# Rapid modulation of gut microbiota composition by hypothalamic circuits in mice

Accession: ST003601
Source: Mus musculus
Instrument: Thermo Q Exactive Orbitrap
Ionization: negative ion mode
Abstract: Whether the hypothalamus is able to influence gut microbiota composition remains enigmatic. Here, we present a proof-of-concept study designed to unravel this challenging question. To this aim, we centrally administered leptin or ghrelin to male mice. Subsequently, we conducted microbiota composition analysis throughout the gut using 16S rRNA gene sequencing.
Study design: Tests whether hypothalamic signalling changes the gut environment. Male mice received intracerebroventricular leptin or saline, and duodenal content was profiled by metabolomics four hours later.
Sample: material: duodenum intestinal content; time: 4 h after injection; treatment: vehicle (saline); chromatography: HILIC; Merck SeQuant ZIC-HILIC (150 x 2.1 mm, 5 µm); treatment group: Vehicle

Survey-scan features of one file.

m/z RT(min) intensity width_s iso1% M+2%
107.995 18.95 6.3e4 106 - -
400.279 18.95 6.2e4 244 - -
235.926 18.95 6.0e4 67 - -
401.292 18.95 4.9e4 144 - -
82.947 18.95 4.1e4 38 - -
137.047 18.95 4.1e4 106 - -
116.908 18.95 3.5e4 67 - -
142.997 18.95 3.4e4 29 - -
172.987 18.95 2.8e4 29 - -
90.981 19.00 5.0e5 42 - -
248.960 19.00 9.6e4 109 - -
209.920 19.00 4.0e4 51 - -
84.944 19.00 3.9e4 58 - -
185.846 19.00 3.7e4 51 - -
102.021 19.06 2.5e5 16 - -
187.099 19.06 6.1e4 164 - -
141.032 19.06 4.5e4 22 - -
144.925 19.06 3.7e4 19 - -
90.982 19.11 2.0e5 29 - -
182.997 19.16 1.0e5 45 - -
143.072 19.16 4.6e4 29 - -
229.006 19.22 6.6e4 51 - -
131.047 19.22 5.3e4 26 - -
173.058 19.22 4.5e4 26 - -
346.057 19.22 3.1e4 80 - -
170.834 19.27 3.3e5 22 - -
195.856 19.27 1.7e5 16 - -
172.831 19.27 1.6e5 26 - -
197.853 19.27 1.5e5 26 - -
168.888 19.27 1.1e5 74 - -
182.998 19.27 9.5e4 77 - -
199.851 19.27 7.4e4 22 - -
174.830 19.27 6.2e4 19 - -
124.892 19.27 5.2e4 77 - -
325.239 19.27 4.1e4 106 - -
172.942 19.27 3.3e4 51 - -
168.837 19.32 1.8e5 22 - -
92.929 19.38 6.5e4 115 - -
136.911 19.38 2.8e4 54 - -
88.041 19.43 5.4e4 38 - -
94.973 19.43 5.4e4 22 - -
154.929 19.43 3.4e4 26 - -
130.993 19.43 3.2e4 48 - -
255.922 19.43 3.0e4 38 - -
154.059 19.49 5.0e4 19 - -
118.024 19.49 4.9e4 19 - -
218.877 19.49 3.2e4 42 - -
82.947 19.59 5.2e4 70 - -
88.989 19.59 5.2e4 67 - -
190.019 19.59 4.6e4 74 - -
173.967 19.59 4.4e4 29 - -
154.999 19.59 4.1e4 38 - -
188.934 19.59 4.1e4 54 - -
187.935 19.59 3.9e4 70 - -
142.983 19.59 3.6e4 45 - -
90.983 19.65 1.9e5 10 - -
122.896 19.65 1.2e5 83 - -
137.047 19.65 6.1e4 344 - -
178.978 19.65 4.4e4 266 - -
467.302 19.65 3.8e4 35 - -
159.988 19.65 3.6e4 16 - -
315.834 19.65 3.2e4 32 - -
271.227 19.65 2.9e4 26 - -
216.877 19.70 8.4e5 90 - -
195.812 19.70 9.4e4 45 - -
104.955 19.70 6.8e4 109 - -
178.921 19.70 5.2e4 51 - -
115.016 19.70 4.7e4 42 - -
156.068 19.70 4.3e4 115 - -
170.945 19.70 4.3e4 224 - -
226.910 19.70 4.2e4 70 - -
243.063 19.70 3.8e4 29 - -
130.063 19.70 3.7e4 19 - -
254.015 19.70 3.7e4 45 - -
239.904 19.70 3.5e4 51 - -
68.996 19.75 2.8e5 13 - -
141.869 19.75 2.2e5 93 - -
289.902 19.75 3.7e4 32 - -
91.028 19.81 4.4e5 32 - -
83.026 19.81 1.4e5 331 - -
197.809 19.81 1.3e5 35 - -
182.997 19.81 7.6e4 29 - -
163.874 19.81 6.1e4 118 - -
204.925 19.81 5.6e4 70 - -
199.806 19.81 4.9e4 32 - -
292.987 19.81 3.3e4 51 - -
90.981 19.86 4.2e5 19 - -
162.983 19.86 3.5e4 32 - -
238.932 19.86 3.5e4 35 - -
138.861 19.86 3.2e4 19 - -
127.053 19.86 3.0e4 38 - -
266.925 19.86 3.0e4 29 - -
90.981 19.91 5.3e5 77 - -
90.994 19.91 1.9e5 61 - -
140.037 19.91 5.7e4 106 - -
187.099 19.91 5.4e4 83 - -
192.068 19.91 5.3e4 147 - -
157.884 19.91 5.2e4 70 - -
155.047 19.91 4.3e4 16 - -
187.873 19.91 3.9e4 86 - -
209.920 19.91 3.0e4 42 - -
185.867 19.97 4.5e5 102 - -
243.899 19.97 2.0e5 74 - -
186.898 19.97 1.7e5 83 - -
124.985 19.97 8.6e4 48 - -
245.895 19.97 8.4e4 74 - -
170.885 19.97 5.8e4 35 - -
74.025 19.97 5.5e4 112 - -
135.052 19.97 4.5e4 32 - -
144.047 19.97 4.5e4 45 - -
73.030 19.97 4.1e4 32 - -
177.907 19.97 3.7e4 54 - -
155.000 19.97 3.6e4 19 - -
182.924 19.97 2.8e4 32 - -
241.899 20.02 4.8e5 80 - -
212.885 20.02 1.9e5 77 - -
255.822 20.02 1.7e5 93 - -
259.816 20.02 5.7e4 86 - -
316.921 20.02 4.5e4 80 - -
136.911 20.02 4.1e4 19 - -
257.819 20.07 1.5e5 67 - -
113.026 20.07 7.9e4 112 - -
88.041 20.07 5.7e4 35 - -
125.037 20.07 4.9e4 61 - -
114.057 20.07 3.9e4 26 - -
128.879 20.07 3.9e4 90 - -
143.036 20.07 2.9e4 29 - -
143.866 20.12 1.2e5 106 - -
190.860 20.12 1.2e5 86 - -
403.307 20.12 7.8e4 77 - -
209.950 20.12 6.8e4 99 - -
188.896 20.12 6.8e4 70 - -
401.291 20.12 5.3e4 35 - -
187.853 20.12 5.1e4 22 - -
265.950 20.12 5.1e4 32 - -
191.863 20.12 3.9e4 64 - -
114.021 20.12 3.7e4 42 - -
135.922 20.18 4.3e4 38 - -
185.013 20.18 4.1e4 38 - -
177.041 20.18 3.4e4 22 - -
206.923 20.18 3.2e4 57 - -
68.996 20.23 2.7e5 35 - -
188.862 20.23 1.9e5 102 - -
240.903 20.23 3.3e4 16 - -
189.933 20.28 1.2e5 26 - -
186.865 20.28 7.0e4 35 - -
183.849 20.28 6.5e4 126 - -
135.972 20.28 3.2e4 70 - -
236.954 20.34 5.7e4 42 - -
160.045 20.34 3.5e4 35 - -
130.063 20.34 3.5e4 32 - -
300.902 20.34 2.6e4 19 - -
225.927 20.39 2.7e5 74 - -
218.983 20.39 2.2e5 38 - -
310.931 20.39 1.0e5 51 - -
181.919 20.39 1.0e5 55 - -
325.239 20.39 3.9e4 32 - -
338.895 20.39 3.6e4 22 - -
191.947 20.44 4.4e5 51 - -
242.944 20.44 3.5e5 51 - -
304.914 20.44 1.7e5 32 - -
259.933 20.44 1.6e5 64 - -
146.962 20.44 1.5e5 13 - -
321.904 20.44 7.9e4 35 - -
372.902 20.44 6.4e4 35 - -
320.886 20.44 5.6e4 38 - -
303.960 20.44 4.8e4 38 - -
389.892 20.44 4.5e4 26 - -
337.877 20.44 3.1e4 29 - -
116.037 20.50 2.1e5 19 - -
208.937 20.50 1.9e5 74 - -
125.026 20.50 1.1e5 29 - -
286.970 20.50 1.0e5 38 - -
229.006 20.50 7.2e4 19 - -
166.925 20.50 7.1e4 35 - -
327.921 20.50 6.9e4 61 - -
249.905 20.55 4.3e4 35 - -
183.915 20.55 3.8e4 22 - -
164.928 20.61 1.9e5 58 - -
178.950 20.61 6.0e4 51 - -
94.973 20.61 5.2e4 26 - -
90.981 20.66 3.8e5 16 - -
146.962 20.66 1.2e5 22 - -
246.988 20.66 5.2e4 32 - -
188.973 20.66 5.0e4 26 - -
232.915 20.71 6.0e4 71 - -
151.062 20.71 5.8e4 87 - -
198.908 20.71 5.0e4 71 - -
248.078 20.71 4.3e4 42 - -
182.998 20.77 8.8e4 45 - -
235.973 20.77 6.0e4 45 - -
210.932 20.77 4.1e4 86 - -
155.875 20.77 3.7e4 80 - -
185.846 20.77 3.6e4 55 - -
91.028 20.82 3.9e5 26 - -
115.016 20.82 4.9e4 51 - -
154.063 20.82 4.3e4 45 - -
296.982 20.82 3.7e4 26 - -
178.978 20.82 3.5e4 36 - -
125.037 20.93 4.8e4 48 - -
84.991 20.93 4.1e4 26 - -
162.983 20.93 3.5e4 110 - -
126.021 21.03 4.6e4 39 - -
311.223 21.03 4.1e4 55 - -
295.228 21.03 3.2e4 23 - -
190.055 21.03 3.1e4 23 - -
182.898 21.03 2.6e4 45 - -
90.984 21.14 7.0e4 58 - -
132.068 21.14 5.8e4 141 - -
343.894 21.14 3.6e4 16 - -
94.973 21.20 5.1e4 23 - -
170.945 21.20 5.0e4 61 - -
137.037 21.20 5.0e4 55 - -
218.877 21.20 4.2e4 26 - -
173.058 21.20 4.1e4 32 - -
177.041 21.20 4.1e4 42 - -
187.935 21.20 3.3e4 32 - -
173.094 21.25 4.7e4 58 - -
170.885 21.25 3.7e4 32 - -
62.985 21.25 3.1e4 55 - -
91.028 21.30 4.3e5 13 - -
91.014 21.30 1.2e5 32 - -
142.983 21.30 5.7e4 141 - -
115.016 21.30 4.2e4 52 - -
127.053 21.30 3.6e4 77 - -
304.236 21.30 3.6e4 58 - -
173.966 21.36 3.9e4 26 - -
197.809 21.41 1.8e5 32 - -
92.975 21.41 1.5e5 305 - -
195.812 21.41 9.7e4 42 - -
259.816 21.41 7.4e4 29 - -
88.989 21.41 6.4e4 174 - -
159.966 21.41 4.8e4 132 - -
91.098 21.41 4.4e4 36 - -
186.865 21.41 4.0e4 58 - -
90.982 21.47 3.8e5 19 - -
91.028 21.52 3.8e5 19 - -
116.908 21.52 4.2e4 148 - -
132.031 21.58 4.4e4 68 - -
122.026 21.63 1.2e5 533 - -
92.929 21.63 5.9e4 84 - -
126.021 21.63 4.2e4 39 - -
187.874 21.63 3.8e4 52 - -
221.904 21.63 2.9e4 23 - -
91.027 21.68 4.0e5 48 - -
173.058 21.68 4.7e4 45 - -
159.987 21.68 3.9e4 32 - -
226.910 21.68 3.6e4 39 - -
92.011 21.74 8.8e4 51 - -
114.991 21.74 4.4e4 48 - -
401.292 21.74 3.8e4 42 - -
177.907 21.74 3.3e4 39 - -
68.995 21.79 3.1e5 22 - -
91.015 21.79 1.8e5 13 - -
131.073 21.79 9.5e4 151 - -
94.973 21.79 5.9e4 26 - -
175.960 21.85 2.9e4 19 - -
243.062 21.85 2.9e4 26 - -
343.894 21.90 4.6e4 64 - -
128.879 21.90 4.3e4 26 - -
182.998 21.95 1.0e5 97 - -
275.906 21.95 7.2e4 90 - -
229.006 21.95 7.2e4 129 - -
188.934 21.95 5.3e4 64 - -
246.988 21.95 5.2e4 55 - -
138.861 21.95 4.4e4 29 - -
91.028 22.00 4.3e5 29 - -
132.068 22.00 5.2e4 58 - -
213.917 22.00 4.7e4 86 - -
199.850 22.00 4.6e4 45 - -
315.834 22.00 4.2e4 61 - -
185.013 22.00 3.3e4 26 - -
156.068 22.00 3.1e4 22 - -
136.911 22.06 3.8e4 32 - -
172.831 22.11 7.6e4 38 - -
96.010 22.11 5.3e4 84 - -
147.971 22.11 4.1e4 26 - -
264.934 22.11 3.5e4 54 - -
174.830 22.11 2.9e4 29 - -
90.981 22.16 4.6e5 102 - -
68.996 22.16 3.2e5 29 - -
240.911 22.16 7.3e4 67 - -
189.871 22.16 4.3e4 61 - -
164.949 22.16 2.6e4 26 - -
153.032 22.16 2.5e4 22 - -
158.058 22.22 1.7e5 151 - -
170.834 22.22 1.4e5 51 - -
168.837 22.22 1.1e5 45 - -
199.888 22.22 8.5e4 73 - -
197.853 22.22 7.6e4 45 - -
453.286 22.22 5.8e4 212 - -
188.859 22.22 2.9e4 35 - -
258.916 22.27 1.2e5 318 - -
375.276 22.27 8.7e4 77 - -
209.920 22.27 5.9e4 35 - -
239.904 22.27 5.6e4 96 - -
126.021 22.27 4.3e4 29 - -
327.095 22.27 3.5e4 26 - -
214.954 22.27 3.1e4 48 - -
195.856 22.32 5.7e4 58 - -
216.885 22.32 3.7e4 54 - -
96.961 22.38 7.2e4 125 - -
140.037 22.38 5.8e4 19 - -
190.019 22.38 4.5e4 67 - -
316.948 22.38 3.7e4 16 - -
190.929 22.43 6.2e5 655 - -
467.302 22.43 4.2e4 74 - -
69.009 22.43 3.5e4 93 - -
145.088 22.43 2.9e4 38 - -
90.981 22.48 3.7e5 51 - -
187.853 22.48 7.3e4 45 - -
326.904 22.48 7.1e4 41 - -
296.982 22.48 5.1e4 109 - -
173.094 22.48 3.4e4 22 - -
217.878 22.48 3.3e4 22 - -
289.902 22.54 6.4e4 115 - -
96.010 22.54 5.6e4 38 - -
185.846 22.54 4.5e4 35 - -
191.862 22.54 4.0e4 125 - -
182.898 22.54 3.9e4 96 - -
226.910 22.54 2.8e4 19 - -
185.094 22.59 3.5e4 35 - -
146.940 22.64 2.1e5 668 - -
91.018 22.64 1.1e5 38 - -
182.998 22.64 1.1e5 42 - -
225.000 22.64 6.4e4 135 - -
187.099 22.64 5.0e4 32 - -
212.865 22.64 3.8e4 29 - -
155.875 22.64 3.7e4 26 - -
302.942 22.64 3.1e4 57 - -
128.879 22.70 4.3e4 45 - -
91.097 22.70 4.1e4 58 - -
73.971 22.70 4.1e4 190 - -
151.062 22.70 3.4e4 38 - -
182.980 22.80 8.1e4 19 - -
118.905 22.80 6.0e4 598 - -
170.945 22.80 5.9e4 73 - -
192.035 22.80 2.8e4 29 - -
68.996 22.86 3.1e5 32 - -
91.991 22.86 7.3e4 96 - -
173.967 22.86 4.5e4 42 - -
178.921 22.91 5.9e4 190 - -
185.846 22.91 4.4e4 42 - -
195.907 22.91 3.5e4 99 - -
173.058 22.91 3.4e4 25 - -
91.028 22.96 4.4e5 58 - -
248.887 22.96 5.6e4 83 - -
283.264 22.96 2.8e4 48 - -
165.838 23.02 4.4e4 151 - -
207.838 23.02 2.6e4 48 - -
174.003 23.07 3.2e5 325 - -
68.996 23.12 2.8e5 13 - -
180.974 23.12 1.9e5 367 - -
74.025 23.12 4.3e4 45 - -
156.068 23.12 4.3e4 64 - -
292.987 23.12 4.0e4 29 - -
88.005 23.12 4.0e4 23 - -
182.923 23.12 2.3e4 29 - -
91.014 23.18 1.3e5 48 - -
317.831 23.18 5.4e4 55 - -
177.906 23.18 4.3e4 35 - -
229.006 23.23 6.8e4 19 - -
146.973 23.23 6.5e4 112 - -
82.947 23.23 6.2e4 151 - -
206.922 23.23 4.5e4 32 - -
221.903 23.23 3.5e4 23 - -
165.043 23.28 1.8e5 23 - -
182.998 23.28 9.4e4 71 - -
140.037 23.28 5.5e4 87 - -
159.067 23.28 4.9e4 54 - -
218.983 23.28 4.7e4 42 - -
141.032 23.28 4.2e4 29 - -
179.904 23.28 3.1e4 13 - -
145.063 23.34 2.5e5 97 - -
185.094 23.34 4.4e4 26 - -
214.954 23.34 4.3e4 26 - -
216.885 23.34 4.0e4 32 - -
172.942 23.34 3.6e4 19 - -
116.908 23.34 3.4e4 42 - -
228.999 23.39 1.9e5 35 - -
265.851 23.45 4.6e4 23 - -
155.875 23.45 3.7e4 61 - -
103.041 23.50 1.3e5 523 - -
182.997 23.50 1.3e5 51 - -
257.819 23.55 4.1e5 19 - -
255.822 23.55 3.6e5 23 - -
315.833 23.55 6.0e4 58 - -
219.846 23.55 3.7e4 51 - -
165.838 23.55 2.5e4 58 - -
68.996 23.61 3.2e5 29 - -
248.960 23.61 9.2e4 154 - -
265.950 23.61 6.3e4 74 - -
115.041 23.61 5.2e4 103 - -
114.991 23.61 4.6e4 71 - -
170.885 23.61 4.1e4 132 - -
159.966 23.61 3.7e4 26 - -
135.922 23.66 4.3e4 183 - -
199.888 23.66 3.7e4 32 - -
144.047 23.71 3.2e4 26 - -
90.982 23.77 2.6e5 22 - -
